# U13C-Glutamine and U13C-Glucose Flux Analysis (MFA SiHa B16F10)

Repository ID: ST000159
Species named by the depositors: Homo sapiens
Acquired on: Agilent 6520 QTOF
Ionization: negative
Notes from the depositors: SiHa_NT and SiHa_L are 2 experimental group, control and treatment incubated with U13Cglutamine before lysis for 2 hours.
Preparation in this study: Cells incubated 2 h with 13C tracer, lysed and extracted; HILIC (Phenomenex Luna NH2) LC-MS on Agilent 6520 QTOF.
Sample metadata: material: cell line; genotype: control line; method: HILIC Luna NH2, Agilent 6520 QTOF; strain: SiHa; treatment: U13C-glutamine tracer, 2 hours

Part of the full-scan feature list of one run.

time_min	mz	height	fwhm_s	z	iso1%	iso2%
13.68	729.128	1.9e3	16	-	-	-
13.68	331.061	1.6e3	7	-	-	-
13.68	734.140	1.5e3	15	-	-	-
13.68	724.116	1.4e3	10	1	40	-
13.68	189.021	1.2e3	18	-	-	-
13.68	209.025	1.1e3	25	-	-	-
13.70	250.032	3.6e3	37	-	-	-
13.70	106.071	2.3e3	22	-	-	-
13.70	363.064	2.3e3	20	-	-	-
13.70	172.041	2.0e3	12	-	-	-
13.70	751.110	1.4e3	15	-	-	-
13.70	511.115	1.2e3	13	-	-	-
13.70	539.104	1.0e3	14	-	-	-
13.70	756.125	1.0e3	14	-	-	-
13.72	170.036	2.2e3	21	-	-	-
13.72	285.998	1.8e3	41	-	-	-
13.72	358.055	1.6e3	22	-	-	-
13.72	550.066	1.6e3	12	-	-	-
13.72	534.099	1.5e3	17	-	-	-
13.72	558.088	1.4e3	18	-	-	-
13.72	554.083	1.2e3	13	-	-	-
13.72	565.110	1.2e3	16	-	-	-
13.72	173.165	1.1e3	27	-	-	-
13.72	746.095	1.0e3	13	-	-	-
13.73	380.036	1.7e3	21	-	-	-
13.73	361.053	1.5e3	11	-	-	-
13.73	184.003	1.1e3	29	-	-	-
13.75	341.991	1.2e3	17	-	-	-
13.75	227.201	1.1e3	9	-	-	-
13.77	375.018	9.9e2	15	-	-	-
13.80	404.053	2.8e3	16	-	-	-
13.80	831.135	2.7e3	14	-	-	-
13.80	170.033	2.3e3	18	-	-	-
13.80	211.031	1.3e3	36	-	-	-
13.80	189.016	1.2e3	8	-	-	-
13.82	858.134	2.3e3	15	1	26	-
13.82	384.974	1.4e3	12	-	-	-
13.82	399.035	1.2e3	14	-	-	-
13.82	409.071	1.2e3	12	-	-	-
13.82	228.932	1.1e3	5	-	-	-
